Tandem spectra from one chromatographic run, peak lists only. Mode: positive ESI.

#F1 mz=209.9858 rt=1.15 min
88.9546,29
97.9582,37
98.9566,15
106.9638,41
115.0564,16
115.9688,36
116.9315,18
120.9610,17
122.9498,14
124.9762,100
128.9884,16
132.9397,12
133.9791,63
134.9435,13
136.9460,15
140.9615,20
142.9809,59
145.9502,30
150.9312,14
151.9500,13
156.1217,15
158.9752,31
159.9646,21
160.9654,15
161.9010,15
161.9593,15
163.9612,24
164.9693,12
170.9294,12
174.9730,13
176.9768,28
186.9355,15
192.9668,17
194.9115,33
195.9195,15
196.9276,19

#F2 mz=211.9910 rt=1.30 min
88.9543,18
97.9587,44
106.9637,48
107.9631,17
115.9688,43
124.9738,65
126.9713,13
127.9036,14
127.9441,27
133.9803,100
134.9401,16
134.9777,13
135.9725,17
136.9445,44
136.9858,14
140.9623,17
142.9816,41
144.9766,18
145.0941,15
145.9559,18
152.9429,15
154.9628,18
158.9725,13
159.9673,14
163.9595,30
170.9608,18
172.9625,17
174.9785,24
177.0246,18
177.8995,13
182.9491,13
183.9113,13
186.9671,25
192.9559,15
194.9084,31
199.9966,13

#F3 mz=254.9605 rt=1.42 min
97.9948,20
102.0228,18
134.9435,18
156.9758,20
159.0296,18
162.9104,24
163.8949,24
183.9097,18
185.9382,21
186.9164,22
186.9463,17
191.9508,23
192.8894,22
192.9364,17
193.9018,18
194.0077,18
195.9124,27
203.9077,20
208.9659,19
212.9190,25
213.9208,18
214.0279,20
214.9431,17
216.9262,30
218.9354,32
220.9324,30
221.9206,23
223.9462,18
230.9326,33
231.9383,18
234.9465,100
236.9515,30
238.9539,20
239.9349,19
240.9286,18
252.9563,17

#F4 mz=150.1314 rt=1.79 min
97.9653,4
106.0643,7
116.9296,8
118.9591,9
120.0812,10
120.9294,7
133.0889,8
134.0962,15
134.9433,24
135.1040,100
136.1043,7
136.9391,12
148.1181,10

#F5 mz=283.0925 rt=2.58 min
100.9943,8
119.0391,12
128.9953,8
136.0621,100
137.0641,18
141.0734,6
166.9307,9
172.9521,9
173.9270,9
197.0495,7
200.8757,8
201.9490,6
213.9292,7
218.8915,7
218.9524,8
221.1468,9
222.9142,9
223.9018,9
224.8975,7
230.9242,7
231.9204,10
232.9338,8
233.9129,10
234.8919,13
239.1374,11
244.0247,7
244.9139,7
251.9061,9
252.8673,6
255.8922,7
261.0049,9
262.9235,19
263.9047,7
267.1625,8
269.9183,8
271.9197,9

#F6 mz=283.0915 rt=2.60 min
109.1048,15
111.0446,13
111.0865,16
125.0633,13
136.0627,100
137.0649,60
142.0157,12
151.1489,14
163.9663,13
165.0077,15
184.8841,14
186.9055,15
195.1737,13
210.9586,14
211.9194,13
212.1454,17
214.9169,14
215.8807,16
218.0412,12
226.9112,17
226.9973,15
228.0690,16
230.9343,18
231.0058,15
233.9370,16
234.9172,12
242.9097,14
244.9170,20
251.9091,15
252.9152,15
255.0776,15
258.9061,14
260.9178,12
268.8989,15
269.9182,16
269.9442,13

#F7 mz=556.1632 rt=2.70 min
110.0215,11
110.0424,10
115.0843,13
135.8399,14
136.0622,100
137.0627,24
158.9621,9
197.0245,12
200.1374,9
207.0713,13
216.0887,10
225.0894,10
226.0960,9
252.9180,11
327.0922,13
330.0431,9
332.0528,13
348.2048,15
348.3497,10
363.3355,10
368.1730,14
369.0824,13
370.8739,12
371.0809,8
376.8190,13
381.3331,13
395.3374,14
398.8511,9
421.3008,9
427.1872,9
429.8114,13
455.8154,13
457.8104,12
460.7661,8
515.2517,8
524.8231,10

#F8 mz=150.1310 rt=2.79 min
91.0556,8
92.0554,10
93.0721,7
94.0635,7
95.0698,8
97.9929,8
105.0584,8
106.0050,17
106.0672,16
107.0793,9
109.9359,8
116.9319,6
118.0678,7
119.0732,7
120.0794,13
121.0828,5
122.0109,6
122.0649,6
122.0975,15
128.9862,5
132.0831,7
134.0968,45
134.9366,4
134.9402,4
134.9491,6
135.1042,100
136.1112,24
150.1290,20

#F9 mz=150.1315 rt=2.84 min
89.9538,12
91.0576,10
102.0431,7
104.0593,9
106.0625,5
115.0566,7
116.9329,9
117.0676,5
118.0732,7
119.0731,10
120.0821,31
121.0827,8
122.0660,9
133.0892,7
134.0961,80
134.9407,8
135.1039,100
136.0070,5
136.1099,29
150.1308,23

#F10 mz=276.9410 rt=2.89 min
101.9485,29
106.9619,16
120.0338,16
134.9445,100
136.9391,18
137.0416,19
146.9144,23
150.0670,25
152.9547,25
162.9435,24
168.9293,18
173.9295,17
176.9018,22
180.9452,17
182.9274,17
182.9543,18
183.9145,21
185.0302,23
197.9052,17
198.9217,22
198.9311,19
201.9658,17
206.0362,24
206.9656,17
209.9049,20
211.9049,17
218.8943,19
220.9336,19
223.0270,21
235.9075,18
248.9298,20
258.8837,20
259.9618,20
263.1116,18
272.8951,18
274.8712,26

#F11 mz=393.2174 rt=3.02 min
102.0590,56
112.9908,47
135.0060,46
149.0260,100
165.0282,52
183.1482,44
204.9037,55
218.8972,47
230.9393,50
231.0996,47
249.9923,55
259.8677,55
265.8692,56
266.1029,54
266.8924,44
279.8894,53
285.0705,46
285.9011,58
294.0786,57
295.1854,50
299.3544,62
299.9056,56
302.8992,53
308.9195,44
312.8622,58
312.9215,54
314.8451,51
314.9086,44
320.3887,52
332.8712,50
332.9270,49
335.8712,46
336.3528,73
342.8699,68
372.8647,47
376.8495,50

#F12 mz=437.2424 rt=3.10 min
117.0759,73
129.1126,53
130.0505,51
170.0873,66
171.1088,56
201.1320,71
202.1013,65
221.1138,57
231.1568,62
243.0428,60
278.1371,64
282.8333,100
282.9136,69
285.1306,52
285.8536,66
295.6742,55
296.8354,61
297.9078,80
304.8574,61
314.1353,53
315.8539,76
318.8690,73
323.8708,60
327.8730,69
327.9450,52
329.1896,57
330.8636,79
335.2328,56
338.9121,84
351.3230,60
352.8279,69
357.8474,58
359.3737,56
367.9736,60
406.1849,56
416.2254,59

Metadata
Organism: Acropora yongei
Instrument: maXis
Study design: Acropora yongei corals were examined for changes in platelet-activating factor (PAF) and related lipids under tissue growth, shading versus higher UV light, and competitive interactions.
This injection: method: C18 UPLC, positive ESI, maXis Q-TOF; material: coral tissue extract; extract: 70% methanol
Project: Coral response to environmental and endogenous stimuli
